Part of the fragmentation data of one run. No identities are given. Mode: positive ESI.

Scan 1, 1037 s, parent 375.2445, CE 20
mz 375.2447 abund 100 / mz 326.3632 abund 1 / mz 308.8938 abund 5 / mz 296.1248 abund 11 / mz 290.0876 abund 1 / mz 240.0844 abund 1 / mz 237.2666 abund 2 / mz 179.7881 abund 1 / mz 171.0791 abund 3 / mz 112.0368 abund 1

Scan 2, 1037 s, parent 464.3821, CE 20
mz 464.3824 abund 100 / mz 460.0398 abund 2 / mz 387.0864 abund 3 / mz 387.0700 abund 5 / mz 385.2926 abund 1 / mz 287.1564 abund 2 / mz 278.2168 abund 8 / mz 226.9479 abund 3 / mz 174.0725 abund 1 / mz 148.0436 abund 1 / mz 137.0031 abund 3 / mz 98.0335 abund 3 / mz 90.9757 abund 5 / mz 68.0980 abund 1

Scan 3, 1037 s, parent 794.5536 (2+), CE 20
mz 805.5400 abund 25 / mz 804.5395 abund 44 / mz 797.6131 abund 17 / mz 796.5165 abund 34 / mz 794.5580 abund 19 / mz 783.5582 abund 40 / mz 782.5527 abund 60 / mz 781.5399 abund 18 / mz 780.5409 abund 69 / mz 621.4836 abund 20 / mz 599.4931 abund 20 / mz 597.4780 abund 40 / mz 184.0701 abund 100 / mz 146.9800 abund 54

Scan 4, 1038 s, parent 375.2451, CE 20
mz 375.2432 abund 100 / mz 315.2214 abund 2 / mz 304.0816 abund 1 / mz 303.0984 abund 4 / mz 296.1618 abund 3 / mz 296.1231 abund 10 / mz 248.2576 abund 1 / mz 207.9797 abund 5 / mz 199.8593 abund 1 / mz 151.8892 abund 1 / mz 136.0357 abund 3 / mz 107.0624 abund 1 / mz 57.0390 abund 1 / mz 43.0544 abund 6

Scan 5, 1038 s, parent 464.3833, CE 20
mz 464.3830 abund 100 / mz 435.3344 abund 3 / mz 423.1207 abund 2 / mz 406.1444 abund 5 / mz 391.1987 abund 1 / mz 387.0732 abund 3 / mz 366.0945 abund 4 / mz 258.8961 abund 2 / mz 242.0029 abund 4 / mz 156.0726 abund 3 / mz 130.0049 abund 2 / mz 124.9871 abund 1 / mz 45.0311 abund 7 / mz 42.9423 abund 1

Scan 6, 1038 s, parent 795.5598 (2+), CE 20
mz 832.5698 abund 14 / mz 810.5826 abund 17 / mz 809.5797 abund 17 / mz 808.5707 abund 36 / mz 806.5530 abund 12 / mz 804.5377 abund 22 / mz 798.5277 abund 12 / mz 783.5577 abund 25 / mz 782.5549 abund 35 / mz 781.5428 abund 17 / mz 780.5396 abund 13 / mz 599.4929 abund 16 / mz 184.0711 abund 100 / mz 146.9798 abund 51

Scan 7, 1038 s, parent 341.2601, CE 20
mz 341.2613 abund 100 / mz 265.2471 abund 12 / mz 246.7290 abund 11 / mz 196.7651 abund 3 / mz 193.0917 abund 3 / mz 192.9389 abund 3 / mz 181.8382 abund 3 / mz 143.9606 abund 3 / mz 134.9925 abund 3 / mz 119.9132 abund 3 / mz 103.1407 abund 3 / mz 85.1073 abund 3 / mz 58.9927 abund 3 / mz 54.0407 abund 3

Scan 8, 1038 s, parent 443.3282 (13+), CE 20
mz 504.3407 abund 7 / mz 443.3286 abund 100 / mz 426.3707 abund 8 / mz 425.3918 abund 35 / mz 424.3906 abund 67 / mz 408.3639 abund 6 / mz 271.1491 abund 6 / mz 240.1940 abund 6 / mz 176.1411 abund 12 / mz 128.1390 abund 6 / mz 75.0396 abund 6 / mz 71.0843 abund 9 / mz 57.0687 abund 7 / mz 41.0369 abund 7

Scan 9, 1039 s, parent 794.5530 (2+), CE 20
mz 809.5723 abund 20 / mz 808.5698 abund 35 / mz 805.5437 abund 13 / mz 804.5416 abund 40 / mz 796.5087 abund 20 / mz 783.5587 abund 15 / mz 782.5602 abund 40 / mz 781.5421 abund 18 / mz 780.5447 abund 46 / mz 625.5099 abund 11 / mz 185.0683 abund 13 / mz 184.0712 abund 100 / mz 146.9796 abund 86 / mz 86.0957 abund 16

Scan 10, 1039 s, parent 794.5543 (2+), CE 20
mz 810.5850 abund 17 / mz 808.5669 abund 26 / mz 805.5394 abund 29 / mz 804.5408 abund 37 / mz 796.5140 abund 17 / mz 792.5724 abund 15 / mz 783.5601 abund 32 / mz 782.5576 abund 56 / mz 780.5370 abund 35 / mz 621.4761 abund 15 / mz 597.4768 abund 19 / mz 184.0706 abund 100 / mz 146.9792 abund 45 / mz 86.0947 abund 36

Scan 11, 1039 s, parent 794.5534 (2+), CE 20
mz 809.6400 abund 12 / mz 809.5723 abund 13 / mz 808.5681 abund 20 / mz 805.5444 abund 23 / mz 804.5458 abund 17 / mz 794.5559 abund 13 / mz 783.5641 abund 22 / mz 782.5541 abund 33 / mz 780.5364 abund 26 / mz 599.4949 abund 12 / mz 597.4756 abund 12 / mz 185.0730 abund 17 / mz 184.0706 abund 100 / mz 146.9790 abund 78

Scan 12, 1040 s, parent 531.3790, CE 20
mz 531.3781 abund 100 / mz 478.3223 abund 8 / mz 464.3835 abund 4 / mz 453.9037 abund 8 / mz 264.2625 abund 7 / mz 263.1346 abund 2 / mz 258.1056 abund 2 / mz 238.8392 abund 2 / mz 185.8103 abund 2 / mz 184.9714 abund 2 / mz 166.9521 abund 2 / mz 60.0416 abund 12 / mz 45.0335 abund 7 / mz 42.9310 abund 2

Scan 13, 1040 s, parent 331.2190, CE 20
mz 331.2186 abund 55 / mz 296.0669 abund 45 / mz 254.0763 abund 11 / mz 249.0755 abund 14 / mz 238.7274 abund 11 / mz 193.9597 abund 11 / mz 165.8119 abund 11 / mz 50.9235 abund 11 / mz 41.0398 abund 100

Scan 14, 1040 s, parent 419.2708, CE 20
mz 419.2716 abund 100 / mz 321.1367 abund 3 / mz 283.8415 abund 1 / mz 281.0917 abund 1 / mz 271.0872 abund 1 / mz 252.9001 abund 1 / mz 241.1478 abund 5 / mz 234.0251 abund 1 / mz 139.1771 abund 1 / mz 125.0146 abund 4 / mz 117.9386 abund 1 / mz 108.1418 abund 1 / mz 85.1012 abund 5 / mz 71.0716 abund 4

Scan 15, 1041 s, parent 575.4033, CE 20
mz 575.4049 abund 100 / mz 469.1989 abund 1 / mz 351.6985 abund 1 / mz 350.8560 abund 1 / mz 278.3395 abund 1 / mz 235.2144 abund 1 / mz 232.1247 abund 1 / mz 172.2195 abund 1 / mz 133.0821 abund 11 / mz 121.0187 abund 12 / mz 80.9062 abund 1

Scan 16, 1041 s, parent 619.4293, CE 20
mz 619.4306 abund 100 / mz 617.4685 abund 3 / mz 337.3474 abund 2 / mz 275.0740 abund 1 / mz 255.1999 abund 1 / mz 252.0011 abund 1 / mz 184.0829 abund 5 / mz 170.0872 abund 2 / mz 114.0253 abund 1 / mz 95.9056 abund 1 / mz 92.9231 abund 1 / mz 70.9813 abund 1 / mz 58.8890 abund 1 / mz 43.0548 abund 4

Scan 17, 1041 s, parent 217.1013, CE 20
mz 217.0974 abund 100 / mz 185.1937 abund 13 / mz 171.0828 abund 13 / mz 167.0325 abund 13 / mz 128.0691 abund 61 / mz 123.9271 abund 13 / mz 123.0591 abund 13 / mz 99.8849 abund 13 / mz 72.9801 abund 13 / mz 53.0014 abund 79

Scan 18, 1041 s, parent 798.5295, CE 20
mz 798.5293 abund 6 / mz 796.6092 abund 5 / mz 796.5100 abund 7 / mz 783.5588 abund 11 / mz 782.5541 abund 23 / mz 781.5463 abund 7 / mz 780.5390 abund 10 / mz 760.5789 abund 5 / mz 723.4783 abund 6 / mz 599.4936 abund 6 / mz 184.0706 abund 100 / mz 162.9518 abund 11 / mz 146.9792 abund 16 / mz 124.9972 abund 5

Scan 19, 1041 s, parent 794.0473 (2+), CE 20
mz 810.5887 abund 19 / mz 809.5759 abund 14 / mz 808.5732 abund 41 / mz 805.5412 abund 24 / mz 804.5370 abund 45 / mz 796.5133 abund 14 / mz 783.5627 abund 25 / mz 782.5535 abund 59 / mz 781.5405 abund 22 / mz 780.5391 abund 63 / mz 599.4937 abund 14 / mz 184.0702 abund 88 / mz 146.9794 abund 100 / mz 123.1166 abund 17

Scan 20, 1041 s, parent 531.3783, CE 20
mz 531.3810 abund 100 / mz 415.2951 abund 15 / mz 295.2198 abund 10 / mz 217.0567 abund 2 / mz 209.2369 abund 2 / mz 202.2126 abund 2 / mz 199.9949 abund 2 / mz 177.8755 abund 2 / mz 144.9315 abund 2 / mz 134.0774 abund 2 / mz 88.9456 abund 2 / mz 68.0876 abund 2 / mz 60.0111 abund 2 / mz 40.9530 abund 6

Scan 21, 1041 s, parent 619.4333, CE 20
mz 619.4282 abund 100 / mz 530.3762 abund 6 / mz 505.0223 abund 8 / mz 437.2297 abund 6 / mz 333.4055 abund 3 / mz 284.8676 abund 6 / mz 264.2633 abund 4 / mz 250.8647 abund 2 / mz 230.8310 abund 2 / mz 226.9477 abund 6 / mz 146.0994 abund 2 / mz 71.0711 abund 6 / mz 62.9688 abund 2 / mz 57.0329 abund 8

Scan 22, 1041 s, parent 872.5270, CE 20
mz 872.5209 abund 47 / mz 835.6506 abund 50 / mz 808.5721 abund 46 / mz 806.5467 abund 38 / mz 805.5412 abund 33 / mz 762.5914 abund 30 / mz 760.5703 abund 41 / mz 668.5988 abund 33 / mz 622.4797 abund 67 / mz 621.4735 abund 67 / mz 599.4925 abund 100 / mz 185.0756 abund 33 / mz 184.0694 abund 47 / mz 146.9879 abund 30

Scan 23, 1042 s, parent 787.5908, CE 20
mz 787.5911 abund 9 / mz 785.5731 abund 5 / mz 184.0702 abund 100 / mz 124.9977 abund 4

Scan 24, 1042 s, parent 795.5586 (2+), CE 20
mz 809.5701 abund 17 / mz 808.5732 abund 15 / mz 804.5416 abund 20 / mz 797.5121 abund 11 / mz 783.5566 abund 18 / mz 782.5584 abund 29 / mz 780.5383 abund 38 / mz 760.5737 abund 12 / mz 599.4896 abund 15 / mz 597.4774 abund 14 / mz 577.5115 abund 15 / mz 184.0705 abund 100 / mz 146.9793 abund 64 / mz 86.0952 abund 23

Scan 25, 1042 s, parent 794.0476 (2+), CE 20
mz 809.6412 abund 24 / mz 808.5724 abund 50 / mz 805.5428 abund 33 / mz 804.5386 abund 79 / mz 796.5135 abund 37 / mz 782.5533 abund 64 / mz 780.5405 abund 42 / mz 625.5084 abund 23 / mz 599.4938 abund 22 / mz 577.5081 abund 23 / mz 184.0702 abund 100 / mz 146.9793 abund 96 / mz 135.1147 abund 20 / mz 57.0686 abund 24

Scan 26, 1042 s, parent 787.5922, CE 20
mz 787.5924 abund 8 / mz 184.0706 abund 100 / mz 124.9985 abund 4

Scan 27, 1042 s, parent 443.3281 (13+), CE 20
mz 443.3279 abund 100 / mz 427.3921 abund 4 / mz 426.3993 abund 7 / mz 425.3911 abund 22 / mz 424.3892 abund 78 / mz 370.3855 abund 4 / mz 176.1436 abund 28 / mz 159.1362 abund 7 / mz 156.1193 abund 4 / mz 125.0758 abund 5 / mz 75.0246 abund 11 / mz 69.0676 abund 5 / mz 57.0688 abund 11 / mz 43.0535 abund 6

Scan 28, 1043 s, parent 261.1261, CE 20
mz 261.1284 abund 100 / mz 224.8078 abund 8 / mz 208.1606 abund 8 / mz 204.2084 abund 17 / mz 199.2554 abund 8 / mz 178.0894 abund 8 / mz 153.0498 abund 8 / mz 67.0528 abund 49

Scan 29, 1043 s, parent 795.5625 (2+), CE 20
mz 808.5695 abund 31 / mz 804.5364 abund 24 / mz 798.6155 abund 9 / mz 798.5309 abund 11 / mz 783.5611 abund 27 / mz 782.5519 abund 42 / mz 781.5436 abund 15 / mz 780.5416 abund 27 / mz 758.5593 abund 13 / mz 577.5104 abund 13 / mz 185.0746 abund 10 / mz 184.0711 abund 100 / mz 146.9801 abund 56 / mz 57.0692 abund 17

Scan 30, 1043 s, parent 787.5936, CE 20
mz 787.5907 abund 13 / mz 785.5765 abund 5 / mz 185.0745 abund 4 / mz 184.0702 abund 100

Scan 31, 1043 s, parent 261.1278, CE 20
mz 261.1258 abund 100 / mz 248.0992 abund 8 / mz 220.9363 abund 8 / mz 206.2060 abund 8 / mz 203.1076 abund 8 / mz 182.7889 abund 8 / mz 113.9615 abund 8 / mz 74.8870 abund 8 / mz 59.9308 abund 8 / mz 52.9464 abund 8 / mz 42.9145 abund 8

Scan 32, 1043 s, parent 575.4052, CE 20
mz 575.4056 abund 100 / mz 573.4767 abund 4 / mz 464.3804 abund 7 / mz 454.2849 abund 7 / mz 281.1682 abund 9 / mz 238.0577 abund 2 / mz 219.2621 abund 2 / mz 195.1322 abund 14 / mz 187.2356 abund 2 / mz 181.9738 abund 2 / mz 138.9547 abund 2 / mz 127.1196 abund 2 / mz 119.1622 abund 2 / mz 45.0331 abund 13

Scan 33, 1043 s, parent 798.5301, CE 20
mz 798.5312 abund 8 / mz 796.6024 abund 5 / mz 796.5200 abund 9 / mz 783.5635 abund 8 / mz 782.5573 abund 14 / mz 761.5689 abund 4 / mz 760.5757 abund 6 / mz 599.4924 abund 4 / mz 185.0709 abund 6 / mz 184.0706 abund 100 / mz 162.9537 abund 5 / mz 146.9789 abund 13 / mz 125.0022 abund 7 / mz 86.0930 abund 9

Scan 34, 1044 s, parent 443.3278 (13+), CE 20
mz 443.3280 abund 100 / mz 426.3927 abund 15 / mz 425.3941 abund 50 / mz 424.4250 abund 7 / mz 424.3923 abund 97 / mz 365.0928 abund 8 / mz 208.2034 abund 8 / mz 176.1429 abund 49 / mz 158.1371 abund 14 / mz 75.0260 abund 7 / mz 67.0540 abund 8 / mz 57.0685 abund 14 / mz 46.0635 abund 8 / mz 43.0546 abund 17

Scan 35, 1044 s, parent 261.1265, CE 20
mz 261.1284 abund 100 / mz 233.9914 abund 5 / mz 211.9648 abund 5 / mz 205.1128 abund 5 / mz 201.1991 abund 24 / mz 93.9166 abund 5 / mz 86.9895 abund 5 / mz 69.9233 abund 5

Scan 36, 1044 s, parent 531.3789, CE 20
mz 531.3804 abund 100 / mz 467.7054 abund 2 / mz 464.3840 abund 4 / mz 456.2501 abund 5 / mz 434.7679 abund 2 / mz 368.9839 abund 2 / mz 354.2975 abund 8 / mz 353.9717 abund 2 / mz 347.3062 abund 10 / mz 277.2072 abund 6 / mz 273.2192 abund 6 / mz 167.9763 abund 2 / mz 81.8761 abund 2 / mz 45.0335 abund 8

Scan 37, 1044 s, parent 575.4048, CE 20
mz 575.4049 abund 100 / mz 464.3799 abund 7 / mz 359.2073 abund 4 / mz 336.2558 abund 5 / mz 321.0758 abund 9 / mz 274.7820 abund 7 / mz 222.0166 abund 6 / mz 183.1971 abund 3 / mz 177.1115 abund 6 / mz 148.9243 abund 9 / mz 125.1497 abund 2 / mz 76.9190 abund 2 / mz 50.9437 abund 2 / mz 49.0243 abund 3

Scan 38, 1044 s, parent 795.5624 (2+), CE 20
mz 811.5847 abund 17 / mz 809.6341 abund 15 / mz 809.5719 abund 17 / mz 808.5695 abund 20 / mz 806.5522 abund 15 / mz 804.5407 abund 20 / mz 798.5308 abund 16 / mz 783.5577 abund 33 / mz 782.5569 abund 49 / mz 780.5424 abund 21 / mz 599.4898 abund 13 / mz 577.5056 abund 17 / mz 184.0712 abund 100 / mz 146.9793 abund 72

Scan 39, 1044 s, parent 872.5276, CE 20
mz 806.5540 abund 33 / mz 805.5543 abund 32 / mz 805.5266 abund 53 / mz 804.5408 abund 87 / mz 745.4658 abund 29 / mz 623.4900 abund 57 / mz 622.4814 abund 32 / mz 621.4783 abund 100 / mz 273.2522 abund 30 / mz 267.3272 abund 31 / mz 184.0708 abund 84 / mz 147.9828 abund 33 / mz 146.9799 abund 61 / mz 43.0534 abund 35

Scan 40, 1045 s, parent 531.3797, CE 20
mz 531.3797 abund 100 / mz 335.2995 abund 2 / mz 298.0872 abund 2 / mz 291.2215 abund 11 / mz 269.2736 abund 2 / mz 268.0525 abund 2 / mz 250.7800 abund 2 / mz 193.9707 abund 2 / mz 175.9355 abund 2 / mz 154.8595 abund 2 / mz 139.1066 abund 2 / mz 104.1074 abund 10 / mz 92.0132 abund 2 / mz 43.0299 abund 2

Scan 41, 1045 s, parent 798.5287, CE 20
mz 798.5330 abund 12 / mz 796.6036 abund 5 / mz 796.5166 abund 7 / mz 783.5635 abund 7 / mz 782.5555 abund 14 / mz 760.5687 abund 6 / mz 723.4854 abund 7 / mz 652.5834 abund 7 / mz 186.0761 abund 4 / mz 184.0704 abund 100 / mz 162.9536 abund 11 / mz 146.9790 abund 15 / mz 124.9963 abund 9

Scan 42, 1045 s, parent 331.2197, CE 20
mz 331.2169 abund 100 / mz 317.7380 abund 9 / mz 288.6920 abund 9 / mz 261.2386 abund 9 / mz 257.2175 abund 9 / mz 229.2029 abund 9 / mz 167.0061 abund 9 / mz 162.8942 abund 18 / mz 130.9941 abund 9 / mz 106.9633 abund 9 / mz 78.9112 abund 9 / mz 68.9489 abund 9 / mz 54.9608 abund 9 / mz 52.9830 abund 9

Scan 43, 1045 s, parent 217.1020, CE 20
mz 186.6124 abund 100 / mz 182.2453 abund 90 / mz 169.3930 abund 90 / mz 152.2303 abund 90 / mz 144.6289 abund 90 / mz 140.6458 abund 90 / mz 140.0127 abund 90 / mz 98.4107 abund 90 / mz 94.4321 abund 90 / mz 91.4682 abund 90 / mz 89.0538 abund 90 / mz 87.8183 abund 90 / mz 86.3530 abund 90 / mz 66.2738 abund 90

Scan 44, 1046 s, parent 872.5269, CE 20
mz 872.5250 abund 29 / mz 835.5803 abund 32 / mz 810.5988 abund 27 / mz 804.5355 abund 100 / mz 784.5634 abund 18 / mz 747.7684 abund 18 / mz 723.4722 abund 16 / mz 622.4711 abund 41 / mz 621.4758 abund 49 / mz 599.4981 abund 17 / mz 597.4824 abund 21 / mz 571.4586 abund 19 / mz 184.0699 abund 75 / mz 146.9806 abund 27

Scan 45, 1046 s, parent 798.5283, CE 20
mz 798.5304 abund 21 / mz 796.6072 abund 8 / mz 796.5105 abund 13 / mz 784.5621 abund 14 / mz 783.5617 abund 14 / mz 782.5557 abund 29 / mz 761.5770 abund 10 / mz 758.5580 abund 10 / mz 740.4617 abund 8 / mz 652.5858 abund 9 / mz 184.0709 abund 100 / mz 162.9517 abund 8 / mz 146.9798 abund 8 / mz 124.9970 abund 17

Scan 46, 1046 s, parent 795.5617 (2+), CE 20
mz 809.6401 abund 13 / mz 808.5693 abund 23 / mz 806.5457 abund 18 / mz 804.5362 abund 18 / mz 798.5339 abund 13 / mz 784.5626 abund 12 / mz 783.5591 abund 40 / mz 782.5554 abund 64 / mz 780.5396 abund 24 / mz 758.5569 abund 11 / mz 723.4792 abund 11 / mz 577.5103 abund 15 / mz 184.0707 abund 100 / mz 146.9794 abund 65

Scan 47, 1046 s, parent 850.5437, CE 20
mz 850.5386 abund 100 / mz 848.5748 abund 38 / mz 848.5446 abund 58 / mz 848.5215 abund 62 / mz 783.5529 abund 59 / mz 782.5555 abund 98 / mz 780.5433 abund 55 / mz 723.4861 abund 37 / mz 600.4951 abund 68 / mz 599.4905 abund 58 / mz 597.4766 abund 87 / mz 575.4911 abund 37 / mz 339.2487 abund 31 / mz 146.9783 abund 37

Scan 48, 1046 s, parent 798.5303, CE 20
mz 798.5323 abund 12 / mz 796.6042 abund 5 / mz 796.5134 abund 11 / mz 783.5622 abund 7 / mz 782.5522 abund 14 / mz 761.5837 abund 5 / mz 760.5779 abund 6 / mz 758.5601 abund 7 / mz 625.5056 abund 5 / mz 184.0706 abund 100 / mz 162.9520 abund 5 / mz 146.9792 abund 10 / mz 137.1308 abund 5 / mz 124.9987 abund 9

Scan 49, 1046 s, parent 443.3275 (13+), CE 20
mz 443.3257 abund 100 / mz 427.3994 abund 7 / mz 426.3969 abund 11 / mz 425.3931 abund 25 / mz 424.3914 abund 89 / mz 266.2820 abund 9 / mz 176.1434 abund 18 / mz 158.1345 abund 30 / mz 92.0495 abund 9 / mz 79.0538 abund 7 / mz 75.0243 abund 22 / mz 61.0395 abund 8 / mz 55.0531 abund 10 / mz 41.0378 abund 8

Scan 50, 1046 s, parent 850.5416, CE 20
mz 850.5408 abund 49 / mz 848.5270 abund 57 / mz 784.5522 abund 45 / mz 783.5532 abund 40 / mz 782.5580 abund 88 / mz 781.5356 abund 28 / mz 780.5385 abund 78 / mz 723.4822 abund 52 / mz 721.4711 abund 34 / mz 599.4911 abund 99 / mz 597.4773 abund 32 / mz 578.5093 abund 28 / mz 577.5151 abund 42 / mz 146.9792 abund 100

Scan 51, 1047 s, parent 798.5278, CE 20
mz 798.5208 abund 11 / mz 796.5142 abund 8 / mz 784.5609 abund 6 / mz 783.5607 abund 5 / mz 782.5530 abund 12 / mz 780.5375 abund 7 / mz 760.5706 abund 8 / mz 577.5087 abund 7 / mz 185.0727 abund 9 / mz 184.0703 abund 100 / mz 162.9540 abund 6 / mz 146.9784 abund 18 / mz 124.9977 abund 6 / mz 86.0942 abund 8

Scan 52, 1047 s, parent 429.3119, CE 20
mz 429.3087 abund 100 / mz 374.7788 abund 35 / mz 362.9584 abund 10 / mz 358.2384 abund 15 / mz 235.0991 abund 51 / mz 226.9484 abund 37 / mz 221.0785 abund 46 / mz 185.8912 abund 25 / mz 170.9800 abund 11 / mz 170.9661 abund 22 / mz 117.1377 abund 9 / mz 115.9094 abund 9 / mz 88.9901 abund 9 / mz 47.9315 abund 9

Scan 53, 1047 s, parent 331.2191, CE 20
mz 322.9818 abund 90 / mz 321.1455 abund 90 / mz 306.0362 abund 90 / mz 274.3003 abund 100 / mz 240.0430 abund 90 / mz 226.1838 abund 90 / mz 110.9879 abund 90 / mz 46.9529 abund 90

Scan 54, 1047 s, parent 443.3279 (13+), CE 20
mz 445.3358 abund 14 / mz 443.3260 abund 100 / mz 426.3932 abund 7 / mz 425.3927 abund 39 / mz 424.3914 abund 53 / mz 177.1452 abund 12 / mz 176.1448 abund 19 / mz 158.1342 abund 12 / mz 137.0598 abund 5 / mz 132.0899 abund 6 / mz 73.0452 abund 11 / mz 57.0688 abund 8 / mz 45.0330 abund 9 / mz 43.0538 abund 30

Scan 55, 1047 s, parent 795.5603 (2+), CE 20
mz 811.5956 abund 18 / mz 810.5830 abund 25 / mz 809.5723 abund 17 / mz 808.5701 abund 34 / mz 805.5467 abund 25 / mz 804.5363 abund 32 / mz 798.5204 abund 15 / mz 783.5549 abund 23 / mz 782.5544 abund 46 / mz 781.5461 abund 36 / mz 780.5369 abund 36 / mz 184.0711 abund 100 / mz 162.9528 abund 20 / mz 146.9790 abund 44

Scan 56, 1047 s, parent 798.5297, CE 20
mz 798.5261 abund 13 / mz 796.6263 abund 8 / mz 796.5692 abund 12 / mz 796.5081 abund 16 / mz 794.5573 abund 5 / mz 784.5648 abund 7 / mz 783.5557 abund 10 / mz 782.5549 abund 21 / mz 758.5593 abund 5 / mz 739.4558 abund 5 / mz 738.4395 abund 6 / mz 184.0706 abund 100 / mz 162.9514 abund 10 / mz 146.9780 abund 16

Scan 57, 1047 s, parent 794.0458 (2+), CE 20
mz 832.5706 abund 17 / mz 809.5750 abund 22 / mz 808.5683 abund 30 / mz 806.5578 abund 18 / mz 805.5413 abund 27 / mz 804.5410 abund 30 / mz 783.5602 abund 48 / mz 782.5540 abund 74 / mz 781.5418 abund 36 / mz 780.5426 abund 50 / mz 621.4818 abund 25 / mz 577.5058 abund 18 / mz 184.0700 abund 100 / mz 146.9797 abund 98

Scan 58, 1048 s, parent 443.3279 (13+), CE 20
mz 445.3084 abund 5 / mz 443.3278 abund 100 / mz 425.3945 abund 36 / mz 424.3901 abund 57 / mz 280.1328 abund 5 / mz 176.1450 abund 11 / mz 147.0752 abund 5 / mz 140.1445 abund 6 / mz 75.0246 abund 6 / mz 73.0282 abund 5 / mz 57.0707 abund 8 / mz 45.0353 abund 5 / mz 43.0538 abund 13 / mz 41.0378 abund 11

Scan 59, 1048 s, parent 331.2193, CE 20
mz 331.2216 abund 100 / mz 289.1588 abund 20 / mz 245.0979 abund 9 / mz 241.1835 abund 62 / mz 161.1178 abund 9

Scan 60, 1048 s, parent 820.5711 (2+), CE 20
mz 835.6586 abund 22 / mz 834.5750 abund 43 / mz 832.5743 abund 46 / mz 808.5754 abund 23 / mz 805.5428 abund 65 / mz 804.5424 abund 43 / mz 775.5007 abund 23 / mz 759.5207 abund 23 / mz 751.5652 abund 27 / mz 652.5947 abund 25 / mz 649.5066 abund 26 / mz 621.4767 abund 28 / mz 184.0698 abund 63 / mz 146.9805 abund 100

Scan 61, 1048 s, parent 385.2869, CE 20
mz 385.2887 abund 100 / mz 368.3281 abund 8 / mz 279.2797 abund 10 / mz 265.2650 abund 10 / mz 264.4315 abund 5 / mz 264.2679 abund 9 / mz 263.2468 abund 13 / mz 184.0715 abund 55 / mz 125.0016 abund 27 / mz 87.0406 abund 30 / mz 48.0197 abund 3 / mz 46.8345 abund 3 / mz 45.0328 abund 4 / mz 43.0548 abund 12

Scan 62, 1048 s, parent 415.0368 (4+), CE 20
mz 417.2546 abund 44 / mz 417.0334 abund 72 / mz 415.0391 abund 100 / mz 280.2786 abund 25 / mz 271.1480 abund 39 / mz 189.1570 abund 21 / mz 185.0777 abund 30 / mz 174.1095 abund 27 / mz 172.1131 abund 52 / mz 142.9350 abund 24 / mz 116.0512 abund 20 / mz 59.9870 abund 20 / mz 55.0528 abund 19 / mz 43.0535 abund 35

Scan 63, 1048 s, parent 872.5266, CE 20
mz 813.5568 abund 40 / mz 805.5452 abund 51 / mz 804.5368 abund 100 / mz 760.5778 abund 56 / mz 758.5596 abund 89 / mz 745.4702 abund 91 / mz 627.5739 abund 46 / mz 622.4818 abund 66 / mz 621.4764 abund 77 / mz 184.0712 abund 84 / mz 184.0131 abund 53 / mz 146.9797 abund 81 / mz 145.0995 abund 41 / mz 81.0817 abund 45

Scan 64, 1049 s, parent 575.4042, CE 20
mz 575.4051 abund 100 / mz 573.5485 abund 3 / mz 393.1990 abund 4 / mz 381.7485 abund 1 / mz 366.0341 abund 3 / mz 365.0815 abund 1 / mz 361.6779 abund 1 / mz 345.7637 abund 1 / mz 325.0873 abund 6 / mz 253.2977 abund 1 / mz 235.0457 abund 1 / mz 199.9346 abund 4 / mz 187.0399 abund 1 / mz 45.0331 abund 5

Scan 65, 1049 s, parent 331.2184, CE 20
mz 331.2217 abund 100 / mz 311.2022 abund 20 / mz 286.3068 abund 20 / mz 258.0998 abund 86 / mz 257.9440 abund 20 / mz 254.7832 abund 20 / mz 227.1516 abund 20 / mz 199.8682 abund 20 / mz 199.1356 abund 20 / mz 100.0987 abund 20 / mz 92.8746 abund 20

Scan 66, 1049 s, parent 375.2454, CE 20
mz 375.2454 abund 100 / mz 351.3178 abund 1 / mz 249.1076 abund 1 / mz 228.0594 abund 2 / mz 227.0775 abund 2 / mz 162.1409 abund 1 / mz 137.1633 abund 1 / mz 132.0976 abund 3 / mz 120.0802 abund 3 / mz 118.1059 abund 1 / mz 107.9457 abund 1 / mz 94.1315 abund 1 / mz 93.1171 abund 1 / mz 54.0036 abund 2

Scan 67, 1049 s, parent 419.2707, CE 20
mz 419.2707 abund 100 / mz 401.7626 abund 4 / mz 311.2932 abund 3 / mz 233.9623 abund 4 / mz 173.8042 abund 1 / mz 173.1174 abund 4 / mz 172.1124 abund 5 / mz 105.9044 abund 1 / mz 104.8847 abund 1 / mz 73.0016 abund 1 / mz 59.9892 abund 3 / mz 57.0676 abund 11 / mz 55.0833 abund 1 / mz 41.0379 abund 3

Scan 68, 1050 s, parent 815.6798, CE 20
mz 815.6876 abund 4 / mz 813.6699 abund 18 / mz 813.6038 abund 6 / mz 185.0738 abund 10 / mz 184.0704 abund 100

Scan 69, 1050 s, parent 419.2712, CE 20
mz 419.2704 abund 100 / mz 301.8984 abund 1 / mz 292.7869 abund 1 / mz 228.2545 abund 1 / mz 210.7994 abund 1 / mz 192.0590 abund 1 / mz 173.1158 abund 3 / mz 148.9243 abund 2 / mz 146.1602 abund 1 / mz 124.1354 abund 1 / mz 116.0513 abund 5 / mz 102.0676 abund 1 / mz 43.0537 abund 5 / mz 42.9640 abund 1

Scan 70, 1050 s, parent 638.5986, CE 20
mz 638.5981 abund 100 / mz 636.5208 abund 6 / mz 636.4012 abund 6 / mz 574.3466 abund 6 / mz 515.1637 abund 10 / mz 362.9170 abund 10 / mz 309.2733 abund 5 / mz 298.2780 abund 6 / mz 297.2742 abund 68 / mz 283.2547 abund 8 / mz 269.2408 abund 7 / mz 145.9510 abund 9 / mz 133.0837 abund 17 / mz 57.0687 abund 13

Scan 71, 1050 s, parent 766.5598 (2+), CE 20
mz 782.5519 abund 72 / mz 780.5375 abund 38 / mz 768.5750 abund 56 / mz 766.5560 abund 100 / mz 756.5405 abund 30 / mz 753.5729 abund 67 / mz 695.4695 abund 29 / mz 597.4724 abund 28 / mz 584.5094 abund 32 / mz 415.0383 abund 79 / mz 184.0698 abund 100 / mz 146.9805 abund 74 / mz 57.0688 abund 40 / mz 43.0535 abund 34

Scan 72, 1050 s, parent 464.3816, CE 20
mz 464.3828 abund 100 / mz 391.1939 abund 4 / mz 387.0705 abund 5 / mz 378.1944 abund 3 / mz 346.3485 abund 1 / mz 315.2551 abund 1 / mz 311.8708 abund 1 / mz 276.0890 abund 1 / mz 272.8497 abund 1 / mz 250.8551 abund 2 / mz 239.9872 abund 4 / mz 225.7467 abund 1 / mz 55.0532 abund 5 / mz 52.9989 abund 4

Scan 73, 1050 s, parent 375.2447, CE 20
mz 375.2456 abund 100 / mz 357.0745 abund 1 / mz 332.7200 abund 1 / mz 314.2512 abund 1 / mz 296.1176 abund 6 / mz 277.8572 abund 1 / mz 229.1601 abund 1 / mz 201.2393 abund 1 / mz 196.8709 abund 1 / mz 193.8722 abund 7 / mz 126.0480 abund 1 / mz 89.0019 abund 1 / mz 73.9690 abund 1 / mz 50.9796 abund 1

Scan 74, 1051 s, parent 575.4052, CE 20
mz 575.4051 abund 100 / mz 573.1754 abund 2 / mz 523.5058 abund 3 / mz 507.3183 abund 3 / mz 489.7898 abund 1 / mz 469.0317 abund 2 / mz 465.3904 abund 3 / mz 455.2835 abund 2 / mz 344.8930 abund 3 / mz 269.2451 abund 3 / mz 263.2310 abund 2 / mz 261.8304 abund 4 / mz 136.0462 abund 4 / mz 43.0527 abund 4

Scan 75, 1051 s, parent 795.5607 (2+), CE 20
mz 809.5687 abund 10 / mz 808.5681 abund 22 / mz 805.5444 abund 11 / mz 804.5417 abund 30 / mz 783.5577 abund 21 / mz 782.5525 abund 35 / mz 781.5420 abund 13 / mz 780.5385 abund 27 / mz 761.5819 abund 12 / mz 599.4911 abund 15 / mz 598.4782 abund 12 / mz 577.5131 abund 12 / mz 184.0702 abund 100 / mz 146.9800 abund 48

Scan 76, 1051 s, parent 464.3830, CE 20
mz 464.3816 abund 100 / mz 387.0732 abund 4 / mz 366.8139 abund 2 / mz 332.9653 abund 1 / mz 223.0584 abund 4 / mz 219.9515 abund 1 / mz 203.2017 abund 1 / mz 190.9877 abund 1 / mz 186.8401 abund 1 / mz 184.0686 abund 2 / mz 148.1622 abund 1 / mz 135.0033 abund 3 / mz 129.9170 abund 1 / mz 42.9330 abund 1

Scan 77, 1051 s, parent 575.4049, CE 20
mz 575.4042 abund 100 / mz 553.9349 abund 2 / mz 503.2002 abund 1 / mz 467.0489 abund 4 / mz 464.3814 abund 4 / mz 454.2877 abund 5 / mz 441.2184 abund 2 / mz 416.8595 abund 1 / mz 393.2010 abund 2 / mz 264.2596 abund 4 / mz 134.1301 abund 1 / mz 125.9916 abund 1 / mz 115.0615 abund 1 / mz 108.0012 abund 1

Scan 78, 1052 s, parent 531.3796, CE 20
mz 531.3803 abund 100 / mz 528.3058 abund 1 / mz 520.7740 abund 2 / mz 495.2900 abund 1 / mz 415.3076 abund 2 / mz 389.2964 abund 2 / mz 359.1958 abund 2 / mz 358.8158 abund 1 / mz 330.2227 abund 1 / mz 264.2631 abund 3 / mz 226.9451 abund 3 / mz 179.1147 abund 2 / mz 175.0585 abund 3 / mz 41.0390 abund 5

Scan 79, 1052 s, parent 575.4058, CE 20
mz 575.4037 abund 100 / mz 520.4998 abund 3 / mz 508.5999 abund 2 / mz 465.3254 abund 1 / mz 464.3844 abund 2 / mz 393.1978 abund 2 / mz 373.2258 abund 4 / mz 313.7106 abund 4 / mz 250.2478 abund 3 / mz 151.9318 abund 1 / mz 148.9242 abund 2 / mz 136.0445 abund 5 / mz 91.8911 abund 1 / mz 57.0674 abund 3

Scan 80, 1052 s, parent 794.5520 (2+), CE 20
mz 809.5759 abund 13 / mz 808.5701 abund 32 / mz 807.5458 abund 15 / mz 805.5447 abund 26 / mz 804.5371 abund 65 / mz 796.5112 abund 15 / mz 783.5580 abund 31 / mz 782.5533 abund 65 / mz 781.5463 abund 24 / mz 780.5396 abund 32 / mz 649.5067 abund 13 / mz 599.4896 abund 16 / mz 184.0705 abund 100 / mz 146.9804 abund 64

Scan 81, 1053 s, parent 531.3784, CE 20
mz 531.3785 abund 100 / mz 428.1471 abund 2 / mz 371.7667 abund 1 / mz 361.7497 abund 1 / mz 316.3052 abund 1 / mz 287.0706 abund 1 / mz 270.9715 abund 2 / mz 225.1968 abund 1 / mz 173.9896 abund 1 / mz 172.1147 abund 2 / mz 165.0195 abund 1 / mz 119.0836 abund 3 / mz 103.0517 abund 4 / mz 45.0458 abund 4

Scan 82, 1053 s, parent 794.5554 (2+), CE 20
mz 832.5682 abund 10 / mz 809.6440 abund 13 / mz 809.5752 abund 16 / mz 808.5710 abund 37 / mz 806.5552 abund 12 / mz 805.5455 abund 23 / mz 804.5422 abund 38 / mz 796.5120 abund 10 / mz 783.5607 abund 32 / mz 782.5549 abund 57 / mz 781.5451 abund 10 / mz 780.5404 abund 34 / mz 184.0701 abund 100 / mz 146.9785 abund 79

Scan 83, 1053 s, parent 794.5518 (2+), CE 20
mz 832.5671 abund 18 / mz 809.5725 abund 19 / mz 808.5713 abund 17 / mz 805.5451 abund 35 / mz 804.5402 abund 46 / mz 786.5864 abund 21 / mz 783.5674 abund 29 / mz 782.5535 abund 75 / mz 781.5429 abund 25 / mz 780.5392 abund 44 / mz 577.5114 abund 17 / mz 184.0704 abund 100 / mz 146.9798 abund 82 / mz 86.0952 abund 29

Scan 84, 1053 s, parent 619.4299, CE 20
mz 619.4317 abund 100 / mz 617.7576 abund 8 / mz 617.5072 abund 8 / mz 617.4460 abund 2 / mz 604.5667 abund 3 / mz 438.2254 abund 4 / mz 412.2421 abund 5 / mz 264.2627 abund 2 / mz 263.2548 abund 7 / mz 196.1659 abund 1 / mz 174.1012 abund 6 / mz 148.9233 abund 11 / mz 94.0903 abund 1 / mz 62.0583 abund 4

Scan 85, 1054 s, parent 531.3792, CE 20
mz 531.3801 abund 100 / mz 464.3864 abund 2 / mz 350.1845 abund 2 / mz 330.2326 abund 2 / mz 326.3040 abund 2 / mz 177.1096 abund 2 / mz 73.0270 abund 2

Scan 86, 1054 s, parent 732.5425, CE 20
mz 732.5426 abund 17 / mz 365.2262 abund 4 / mz 185.0745 abund 10 / mz 184.0706 abund 100

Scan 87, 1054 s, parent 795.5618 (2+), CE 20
mz 809.5809 abund 15 / mz 808.5698 abund 40 / mz 805.5428 abund 23 / mz 804.5389 abund 26 / mz 784.5647 abund 20 / mz 783.5629 abund 16 / mz 782.5545 abund 58 / mz 780.5373 abund 19 / mz 760.5726 abund 18 / mz 723.4820 abund 14 / mz 626.5743 abund 16 / mz 623.4905 abund 17 / mz 184.0708 abund 100 / mz 146.9799 abund 62

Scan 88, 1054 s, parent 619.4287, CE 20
mz 619.4293 abund 100 / mz 572.9022 abund 4 / mz 486.2918 abund 5 / mz 338.3595 abund 4 / mz 338.0450 abund 1 / mz 283.2275 abund 1 / mz 262.8899 abund 1 / mz 256.7439 abund 1 / mz 253.1378 abund 4 / mz 164.9267 abund 6 / mz 148.9229 abund 6 / mz 148.1125 abund 1 / mz 144.9656 abund 1 / mz 101.1076 abund 1

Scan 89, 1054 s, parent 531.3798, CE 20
mz 531.3805 abund 100 / mz 529.8080 abund 3 / mz 431.3818 abund 1 / mz 357.1429 abund 2 / mz 315.1748 abund 3 / mz 238.8197 abund 1 / mz 218.7899 abund 1 / mz 152.8632 abund 1 / mz 135.1533 abund 1 / mz 101.8676 abund 1 / mz 84.9580 abund 1 / mz 52.8938 abund 1 / mz 48.9059 abund 1 / mz 45.0320 abund 2

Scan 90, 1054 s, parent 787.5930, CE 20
mz 787.5927 abund 12 / mz 785.5759 abund 4 / mz 185.0735 abund 6 / mz 184.0704 abund 100 / mz 124.9965 abund 4

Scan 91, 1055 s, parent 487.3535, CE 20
mz 487.3536 abund 100 / mz 441.3078 abund 1 / mz 424.3853 abund 2 / mz 399.2399 abund 2 / mz 374.1996 abund 1 / mz 347.3113 abund 2 / mz 316.1802 abund 3 / mz 305.1542 abund 2 / mz 195.1196 abund 1 / mz 165.0912 abund 1 / mz 109.0986 abund 2 / mz 40.9606 abund 2

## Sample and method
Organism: Homo sapiens
Acquired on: Bruker TIMS tof MS
Preparation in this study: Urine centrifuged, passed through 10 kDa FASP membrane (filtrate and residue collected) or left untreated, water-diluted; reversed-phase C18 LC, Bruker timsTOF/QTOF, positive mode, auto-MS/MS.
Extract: untreated raw urine
Material: urine
Sample: chromatography: Reversed phase; Bruker Intensity Solo 1.8 C18-2 (2.1 × 100 mm 1.8 μm 90 Å); sample source: Urine
Dataset: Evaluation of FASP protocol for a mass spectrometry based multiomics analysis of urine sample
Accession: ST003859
